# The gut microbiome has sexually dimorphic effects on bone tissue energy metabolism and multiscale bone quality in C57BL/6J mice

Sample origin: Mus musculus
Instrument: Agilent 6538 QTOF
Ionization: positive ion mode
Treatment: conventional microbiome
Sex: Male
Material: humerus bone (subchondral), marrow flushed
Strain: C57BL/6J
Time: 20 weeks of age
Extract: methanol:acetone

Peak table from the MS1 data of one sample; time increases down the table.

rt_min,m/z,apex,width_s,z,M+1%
22.69,551.624,2.6e3,37,-,-
22.69,489.882,2.3e3,34,-,-
22.69,394.876,2.2e3,18,-,-
22.71,583.873,3.5e3,95,-,-
22.71,410.847,2.3e3,10,-,-
22.71,421.896,2.2e3,5,-,-
22.73,104.104,7.6e3,64,-,-
22.73,557.866,2.2e3,8,-,-
22.75,709.819,2.5e3,41,-,-
22.78,651.855,2.9e3,46,-,-
22.78,845.789,2.5e3,46,-,-
22.80,744.839,4.1e3,29,-,-
22.80,777.799,2.7e3,15,-,-
22.82,295.087,2.7e3,40,-,-
22.82,886.763,2.1e3,20,-,-
22.85,404.912,7.5e3,10,-,-
22.87,744.848,4.9e3,11,-,-
22.87,227.158,2.9e3,71,-,-
22.87,558.852,2.8e3,90,-,-
22.87,786.826,2.6e3,5,-,-
22.89,104.954,4.4e3,22,-,-
22.91,472.898,7.2e3,90,-,-
22.91,422.875,3.5e3,93,-,-
22.98,124.222,1.9e3,10,-,-
23.00,682.794,2.6e3,22,-,-
23.03,530.855,2.5e3,45,-,-
23.05,614.810,2.2e3,12,-,-
23.07,135.102,3.6e3,59,-,-
23.07,124.160,2.9e3,53,-,-
23.07,750.783,2.3e3,37,-,-
23.07,818.770,2.3e3,30,-,-
23.14,404.912,6.9e3,67,-,-
23.14,215.119,3.0e3,16,-,-
23.14,410.847,2.3e3,19,-,-
23.16,447.901,3.5e3,22,-,-
23.16,259.108,3.2e3,29,-,-
23.16,830.796,3.2e3,60,-,-
23.16,666.822,3.0e3,61,-,-
23.19,139.104,5.3e3,11,-,-
23.19,162.992,4.8e3,12,-,-
23.19,598.842,4.4e3,60,-,-
23.23,948.811,2.6e3,16,-,-
23.23,734.812,2.4e3,45,-,-
23.23,802.797,2.2e3,14,-,-
23.23,922.802,2.0e3,14,-,-
23.23,761.829,1.9e3,25,-,-
23.25,488.867,7.6e3,90,-,-
23.25,694.824,3.2e3,99,-,-
23.28,298.022,3.0e3,18,-,-
23.30,116.102,3.2e3,12,-,-
23.30,787.831,2.9e3,112,-,-
23.30,870.784,2.5e3,63,-,-
23.30,1236.718,2.1e3,33,-,-
23.32,896.785,5.6e3,82,-,-
23.32,812.830,3.7e3,87,-,-
23.32,948.803,2.8e3,27,-,-
23.32,938.769,2.5e3,83,-,-
23.32,431.913,2.5e3,48,-,-
23.37,352.890,7.5e3,98,-,-
23.37,762.809,3.1e3,67,-,-
23.37,626.838,2.7e3,68,-,-
23.37,854.815,2.6e3,80,-,-
23.39,828.802,6.7e3,89,-,-
23.39,139.100,5.2e3,11,-,-
23.39,880.816,3.3e3,84,-,-
23.39,991.793,2.1e3,30,-,-
23.39,474.934,2.1e3,26,-,-
23.41,760.812,7.3e3,94,-,-
23.41,676.854,7.2e3,104,-,-
23.41,1100.748,3.6e3,74,-,-
23.41,1016.788,2.5e3,45,-,-
23.41,898.785,2.5e3,38,-,-
23.41,490.861,2.2e3,34,-,-
23.44,556.856,5.9e3,67,-,-
23.44,1032.761,3.5e3,80,-,-
23.46,744.839,5.8e3,30,-,-
23.46,964.773,4.8e3,75,-,-
23.46,162.996,4.5e3,33,-,-
23.46,146.978,3.4e3,57,-,-
23.46,855.818,3.3e3,83,-,-
23.46,116.106,3.2e3,11,-,-
23.48,1168.733,2.5e3,53,-,-
23.48,1006.757,2.2e3,59,-,-
23.48,1084.779,2.2e3,26,-,-
23.50,923.803,2.5e3,93,-,-
23.53,1110.775,5.1e3,57,-,-
23.53,139.121,4.7e3,12,-,-
23.53,1178.762,4.0e3,53,-,-
23.53,1246.747,3.3e3,57,-,-
23.53,922.801,2.0e3,18,-,-
23.57,839.831,2.3e3,42,-,-
23.57,1314.734,2.2e3,23,-,-
23.62,139.117,5.0e3,19,-,-
23.62,598.842,2.6e3,16,-,-
23.62,515.882,2.6e3,64,-,-
23.64,490.861,2.4e3,14,-,-
23.66,437.190,3.4e3,27,-,-
23.69,162.992,4.9e3,12,-,-
23.69,447.901,2.9e3,12,-,-
23.71,336.918,5.9e3,8,-,-
23.71,126.969,2.7e3,14,-,-
23.71,771.845,2.3e3,11,-,-
23.73,116.102,2.7e3,16,-,-
23.73,141.134,2.4e3,20,-,-
23.75,855.821,2.5e3,44,-,-
23.80,162.996,5.4e3,5,-,-
23.80,106.955,2.7e3,25,-,-
23.80,269.985,2.2e3,16,-,-
23.82,268.257,2.0e3,19,-,-
23.82,666.822,1.5e3,10,-,-
23.84,336.925,5.6e3,10,-,-
23.84,231.053,2.9e3,34,-,-
23.87,744.848,3.9e3,26,-,-
23.89,349.176,2.5e3,15,-,-
23.89,447.894,2.4e3,23,-,-
23.89,567.882,1.9e3,7,-,-
23.91,420.882,6.5e3,56,-,-
23.93,948.805,2.1e3,30,-,-
23.96,252.965,2.1e3,16,-,-
23.98,176.035,2.0e3,11,-,-
23.98,289.155,1.9e3,38,-,-
24.03,854.808,2.1e3,12,-,-
24.03,296.289,1.6e3,8,-,-
24.05,437.183,3.3e3,40,-,-
24.05,298.016,3.0e3,15,-,-
24.05,213.139,2.5e3,10,-,-
24.05,217.077,2.1e3,22,-,-
24.05,651.864,1.8e3,12,-,-
24.07,200.945,5.9e3,8,-,-
24.09,126.973,2.7e3,22,-,-
24.12,431.913,1.8e3,16,-,-
24.14,540.887,4.8e3,14,-,-
24.16,269.991,2.4e3,42,-,-
24.16,898.783,1.8e3,5,-,-
24.18,336.918,4.0e3,14,-,-
24.18,231.058,2.5e3,20,-,-
24.18,104.012,1.5e3,10,-,-
24.21,116.102,2.2e3,27,-,-
24.21,226.210,1.9e3,16,-,-
24.23,349.176,1.8e3,10,-,-
24.23,268.257,1.8e3,25,-,-
24.23,149.110,1.6e3,11,-,-
24.25,126.969,2.7e3,7,-,-
24.25,228.949,1.9e3,11,-,-
24.25,870.775,1.7e3,7,-,-
24.28,162.008,1.8e3,11,-,-
24.30,282.277,2.0e3,12,-,-
24.32,651.855,2.9e3,31,-,-
24.34,880.818,1.5e3,19,-,-
24.37,227.158,3.0e3,69,-,-
24.39,200.945,5.0e3,10,-,-
24.41,104.958,4.2e3,132,-,-
24.41,369.258,1.6e3,12,-,-
24.41,102.232,1.6e3,23,-,-
24.43,215.124,2.5e3,11,-,-
24.46,126.969,3.2e3,11,-,-
24.46,213.007,2.1e3,22,-,-
24.46,169.168,2.1e3,10,-,-
24.46,289.125,1.6e3,12,-,-
24.48,162.992,6.0e3,10,-,-
24.48,404.905,3.4e3,31,-,-
24.50,162.012,2.3e3,22,-,-
24.53,1246.751,1.4e3,12,-,-
24.57,336.918,3.6e3,7,-,-
24.57,583.873,2.1e3,25,-,-
24.59,162.996,6.8e3,7,-,-
24.59,447.901,2.2e3,11,-,-
24.59,102.267,1.5e3,18,-,-
24.64,217.097,6.7e3,7,-,-
24.64,349.176,2.0e3,22,-,-
24.64,369.252,1.9e3,15,-,-
24.64,252.965,1.7e3,16,-,-
24.71,269.985,2.4e3,19,-,-
24.71,542.919,2.0e3,10,-,-
24.73,213.007,1.5e3,8,-,-
24.75,104.954,3.4e3,11,-,-
24.80,162.996,7.1e3,8,-,-
24.80,268.257,1.9e3,12,-,-
24.82,102.310,1.6e3,12,-,-
